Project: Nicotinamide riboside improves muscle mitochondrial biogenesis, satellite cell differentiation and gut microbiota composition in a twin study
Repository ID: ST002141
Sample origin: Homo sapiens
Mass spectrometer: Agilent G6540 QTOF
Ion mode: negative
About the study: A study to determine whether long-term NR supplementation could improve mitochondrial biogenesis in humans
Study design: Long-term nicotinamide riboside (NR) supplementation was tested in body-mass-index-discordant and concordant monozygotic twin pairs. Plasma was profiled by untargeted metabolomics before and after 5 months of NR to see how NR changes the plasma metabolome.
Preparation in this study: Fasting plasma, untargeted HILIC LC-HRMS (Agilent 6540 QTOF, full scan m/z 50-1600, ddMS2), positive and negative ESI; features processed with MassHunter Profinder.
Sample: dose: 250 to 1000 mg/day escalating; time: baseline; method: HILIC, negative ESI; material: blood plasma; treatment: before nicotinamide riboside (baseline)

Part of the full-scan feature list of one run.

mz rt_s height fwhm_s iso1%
356.990 7 1.2e3 4 -
356.994 10 1.5e3 14 -
358.998 11 1.8e3 7 -
500.997 11 1.3e3 12 -
356.998 15 1.6e3 4 -
552.996 15 1.3e3 15 -
504.996 16 1.3e3 12 -
396.997 16 1.2e3 7 -
322.998 17 1.3e3 10 -
373.002 17 1.3e3 5 -
516.994 22 1.3e3 10 -
314.992 23 1.4e3 5 -
400.990 23 1.3e3 6 -
1269.252 24 1.6e3 2 -
1213.255 25 3.7e4 3 41
1277.267 25 3.2e4 3 43
1341.279 25 2.5e4 3 45
1405.291 25 2.2e4 3 42
1469.304 25 1.6e4 3 50
1533.318 25 1.3e4 2 51
1597.329 25 9.7e3 2 54
1319.280 25 3.3e3 3 -
1383.295 25 2.6e3 2 -
1211.238 25 2.0e3 2 -
1511.318 25 1.4e3 2 -
1575.336 25 1.3e3 2 -
701.156 25 1.7e5 2 23
765.168 25 1.7e5 2 23
829.180 25 1.5e5 2 25
637.143 25 1.4e5 2 19
893.193 25 1.1e5 2 28
957.205 25 8.4e4 2 32
1021.218 25 6.5e4 2 32
1085.230 25 5.2e4 2 35
1149.242 25 3.9e4 2 43
807.180 25 1.3e4 2 -
871.193 25 1.1e4 2 -
729.185 25 7.8e3 2 -
935.205 25 7.7e3 2 34
999.217 25 6.9e3 2 -
827.164 25 6.4e3 2 -
793.197 25 6.3e3 2 -
1063.231 25 5.9e3 2 -
857.210 25 5.8e3 2 -
891.176 25 5.7e3 2 -
763.151 25 5.5e3 2 -
665.172 25 5.3e3 2 -
699.140 25 5.1e3 2 -
921.223 25 5.0e3 2 -
1127.245 25 4.3e3 2 -
1191.255 25 3.9e3 2 -
1019.202 25 3.8e3 2 -
1049.244 25 3.7e3 2 -
985.232 25 3.7e3 2 -
1255.269 25 3.6e3 2 -
1083.214 25 3.4e3 2 -
526.993 25 1.3e3 6 -
298.996 25 1.3e3 23 -
506.997 25 1.3e3 37 -
573.130 26 5.5e4 2 18
679.154 26 1.5e4 2 28
743.167 26 1.4e4 2 -
615.141 26 1.4e4 2 -
509.117 26 8.9e3 2 -
576.999 26 1.6e3 11 -
705.002 26 1.6e3 24 -
539.001 26 1.6e3 14 -
703.005 26 1.5e3 9 -
478.999 26 1.4e3 12 -
348.996 26 1.4e3 11 -
412.993 26 1.3e3 8 -
651.000 26 1.3e3 12 -
583.256 27 1.4e5 2 34
557.457 27 3.3e4 2 -
573.452 27 2.8e4 2 35
575.467 27 2.5e4 2 -
555.442 27 2.0e4 2 -
577.481 27 1.1e4 2 -
621.210 27 5.5e3 2 -
605.238 27 3.5e3 2 -
401.000 27 2.1e3 3 -
408.994 27 2.1e3 13 -
350.993 27 1.9e3 23 -
368.994 27 1.9e3 6 -
444.988 27 1.7e3 6 -
392.995 27 1.7e3 22 -
384.997 27 1.7e3 8 -
629.004 27 1.7e3 8 -
180.990 27 1.6e3 9 -
362.992 27 1.6e3 8 -
230.990 27 1.5e3 9 -
537.005 27 1.5e3 7 -
398.997 27 1.5e3 17 -
697.003 27 1.5e3 13 -
505.003 27 1.4e3 11 -
224.996 27 1.4e3 9 -
599.000 27 1.3e3 24 -
448.996 27 1.3e3 29 -
460.999 27 1.3e3 15 -
280.992 27 1.3e3 5 -
